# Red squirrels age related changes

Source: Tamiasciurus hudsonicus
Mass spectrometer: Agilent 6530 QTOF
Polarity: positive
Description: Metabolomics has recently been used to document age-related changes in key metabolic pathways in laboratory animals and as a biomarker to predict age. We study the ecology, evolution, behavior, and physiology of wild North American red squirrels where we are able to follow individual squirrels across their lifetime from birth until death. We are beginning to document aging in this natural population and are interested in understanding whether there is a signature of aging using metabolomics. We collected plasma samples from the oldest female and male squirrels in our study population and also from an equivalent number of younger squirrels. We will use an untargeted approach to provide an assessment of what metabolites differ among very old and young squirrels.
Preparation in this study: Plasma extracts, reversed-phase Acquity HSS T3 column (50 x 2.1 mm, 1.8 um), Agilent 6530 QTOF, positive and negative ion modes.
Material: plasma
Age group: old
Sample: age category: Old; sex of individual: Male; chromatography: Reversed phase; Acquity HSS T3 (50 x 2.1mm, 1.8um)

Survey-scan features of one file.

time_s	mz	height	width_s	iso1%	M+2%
1590	882.591	7.1e3	7	70	31
1590	754.573	1.8e4	6	48	19
1590	385.773	5.3e3	7	48	-
1591	591.497	6.1e3	7	45	16
1591	790.663	4.2e3	5	-	-
1591	910.560	3.2e3	15	56	-
1592	782.598	6.9e3	8	54	36
1592	804.590	4.1e3	9	63	-
1593	851.701	6.1e3	23	-	-
1594	629.515	7.3e3	6	43	13
1594	898.714	3.6e3	4	-	-
1594	642.539	3.5e3	7	-	-
1595	995.658	7.5e3	6	69	26
1595	808.596	4.8e3	6	-	-
1595	780.576	3.2e3	10	52	-
1596	790.635	1.6e4	8	-	-
1596	812.618	1.6e4	8	-	-
1597	909.597	9.1e3	6	-	-
1597	832.648	4.0e3	8	76	-
1598	435.306	6.3e3	7	50	-
1598	436.307	3.5e3	8	42	-
1598	426.319	1.8e4	8	55	-
1598	908.608	1.1e4	8	-	-
1598	852.679	4.3e3	4	-	-
1599	893.680	5.4e3	3	72	-
1599	910.597	4.1e3	6	-	-
1599	691.531	1.4e4	9	42	15
1600	182.969	5.7e3	3	-	-
1600	618.576	4.3e3	5	43	-
1600	888.637	3.6e3	9	-	-
1602	852.698	5.6e3	7	-	-
1602	850.643	3.6e3	14	-	-
1602	717.554	3.2e3	7	-	-
1603	909.772	3.2e3	22	78	-
1603	662.606	1.9e4	6	45	14
1603	889.694	3.3e3	4	56	-
1604	791.623	2.0e4	17	55	-
1604	897.740	6.2e3	9	-	-
1604	828.654	6.2e3	8	60	-
1604	786.623	5.7e3	10	-	-
1604	669.580	5.5e3	6	31	-
1604	866.673	4.7e3	9	-	-
1604	909.555	4.4e3	8	-	-
1604	820.664	7.1e3	9	59	-
1604	894.741	5.6e3	9	-	-
1604	698.596	3.5e3	12	-	-
1605	640.618	1.0e4	5	48	-
1605	750.555	3.7e3	11	36	-
1605	627.545	3.2e3	7	-	-
1606	793.622	4.1e3	13	41	-
1606	788.641	4.1e3	8	-	-
1607	612.559	8.8e3	6	45	12
1607	749.552	5.9e3	11	-	-
1607	879.737	3.6e3	13	-	-
1607	577.522	1.2e4	7	40	-
1607	907.769	6.9e3	10	62	-
1607	317.243	3.5e3	6	48	-
1608	899.714	1.2e4	14	-	-
1608	893.731	7.6e3	9	-	-
1608	800.660	5.3e3	10	-	-
1608	796.646	4.6e3	10	-	-
1608	138.972	4.5e3	32	-	-
1608	869.722	4.1e3	9	73	-
1609	681.511	3.8e3	6	-	-
1609	838.636	1.3e4	5	58	-
1609	895.741	8.7e3	12	-	-
1610	902.733	2.0e4	13	-	-
1610	896.758	8.4e3	13	-	-
1610	795.648	6.6e3	12	-	-
1610	182.971	6.4e3	10	-	-
1610	882.759	4.3e3	12	61	-
1610	427.803	3.9e3	6	47	-
1610	870.738	3.3e3	3	60	-
1611	630.582	1.3e4	4	-	-
1611	697.589	8.5e3	12	-	-
1611	875.713	7.9e3	12	-	-
1611	655.528	5.7e3	5	51	-
1611	824.659	4.4e3	5	68	-
1612	631.742	5.6e3	5	-	-
1612	782.811	4.4e3	7	-	-
1612	925.058	3.9e3	16	-	-
1612	854.954	3.6e3	15	68	-
1612	817.880	1.7e4	7	30	-
1612	838.868	1.2e4	7	-	-
1612	895.996	8.6e3	15	-	-
1612	173.974	7.5e3	16	-	-
1612	795.867	6.8e3	15	61	-
1612	824.886	4.5e3	6	-	-
1613	141.000	1.3e4	16	-	-
1614	813.910	2.1e4	8	56	22
1614	174.971	8.2e3	16	-	-
1614	835.895	7.5e3	10	57	-
1614	893.986	7.3e3	16	-	-
1614	877.974	3.2e3	10	-	-
1614	667.705	2.1e4	8	45	-
1614	145.960	1.7e4	16	10	16
1614	898.009	5.0e3	16	62	-
1614	669.726	4.3e3	15	-	-
1615	99.965	1.5e4	16	-	-
1615	688.801	1.1e4	6	48	39
1615	897.019	6.9e3	13	-	-
1615	666.805	5.2e3	7	-	-
1615	142.996	5.0e3	16	-	-
1616	138.976	4.0e3	16	-	-
1617	899.974	1.2e4	16	69	-
1617	800.876	8.3e3	12	72	28
1617	922.274	8.0e3	16	-	-
1617	930.033	4.1e3	16	-	-
1618	902.991	2.1e4	16	50	-
1618	186.998	1.5e4	16	13	19
1618	758.808	6.6e3	9	54	-
1618	155.011	3.4e3	16	-	-
1618	915.047	3.2e3	16	-	-
1619	906.018	1.3e4	16	61	-
1619	875.960	1.0e4	16	66	-
1619	908.028	8.7e3	17	57	52
1619	839.928	6.6e3	9	61	-
1619	176.967	5.3e3	16	-	-
1619	905.013	4.4e3	14	-	-
1620	369.424	1.4e4	16	33	-
1620	696.762	1.2e4	14	-	-
1620	697.772	1.1e4	15	45	15
1620	882.005	1.1e4	16	58	30
1621	851.942	4.1e3	16	-	-
1621	101.961	6.2e3	16	-	-
1622	879.992	5.3e3	16	-	-
1622	915.992	4.4e3	15	68	-
1622	850.918	3.6e3	11	-	-
1622	206.009	3.3e3	16	-	-
1623	141.964	1.4e4	16	-	-
1623	159.992	6.5e3	16	20	-
1623	601.491	7.7e3	6	34	22
1623	167.022	7.4e3	16	-	-
1623	790.903	4.5e3	7	-	-
1624	787.849	3.5e3	14	-	-
1625	789.897	7.9e3	7	-	-
1625	339.352	7.6e3	4	34	-
1625	880.996	3.6e3	16	-	-
1625	646.703	7.4e3	4	-	-
1625	652.757	5.4e3	6	55	-
1625	786.829	5.0e3	16	-	-
1625	701.675	4.1e3	5	-	-
1625	640.742	4.0e3	4	-	-
1625	842.905	3.6e3	4	73	-
1625	330.811	3.5e3	4	-	-
1625	621.704	3.4e3	4	-	-
1627	652.589	6.0e3	4	47	-
1627	716.472	4.0e3	4	-	-
1627	705.502	3.4e3	3	-	-
1627	897.759	3.3e3	3	72	-
1628	667.544	2.1e4	5	-	-
1628	666.608	1.5e4	5	-	-
1628	693.546	1.2e4	6	46	-
1628	668.538	9.5e3	6	40	-
1629	101.965	5.9e3	53	-	-
1629	900.740	5.8e3	24	-	-
1630	902.734	1.6e4	23	-	-
1630	899.725	9.0e3	22	-	-
1630	893.733	5.2e3	48	-	-
1631	896.609	3.9e3	6	-	-
1631	420.320	9.0e3	8	54	-
1632	837.683	3.5e3	9	69	61
1633	815.697	6.8e3	9	55	-
1633	853.722	3.2e3	26	-	-
1633	903.743	9.1e3	54	-	-
1633	891.724	3.5e3	9	-	-
1634	924.788	3.3e3	32	-	-
1636	186.982	1.6e4	53	-	-
1637	897.750	3.7e3	40	-	-
1638	827.699	6.9e3	12	70	-
1638	631.529	3.7e3	8	-	-
1638	98.962	3.3e3	53	-	-
1639	891.738	3.6e3	19	-	-
1639	909.549	3.6e3	49	-	-
1640	866.670	7.1e3	10	58	-
1640	99.969	1.4e4	53	-	-
1640	369.352	1.3e4	51	-	-
1640	910.751	3.5e3	10	-	-
1641	696.579	1.1e4	45	-	-
1641	741.601	5.8e3	22	-	-
1641	174.957	8.3e3	53	-	-
1641	933.739	3.8e3	11	-	-
1642	697.589	1.3e4	49	47	16
1642	141.959	1.4e4	53	-	-
1642	169.984	6.6e3	53	-	-
1642	135.927	3.4e3	69	-	-
1643	695.576	2.0e4	48	-	-
1643	875.713	1.1e4	53	-	-
1643	370.356	4.0e3	50	-	-
1643	155.003	3.5e3	53	-	-
1643	742.604	3.5e3	23	35	-
1644	145.955	1.7e4	53	-	-
1644	909.749	6.4e3	46	58	-
1647	876.729	6.6e3	53	-	-
1647	864.653	4.4e3	10	-	-
1647	305.019	3.3e3	53	-	-
1648	842.666	1.4e4	9	65	23
1648	834.679	1.1e4	8	56	23
1648	138.972	4.1e3	53	-	-
1649	676.623	1.6e4	7	45	15
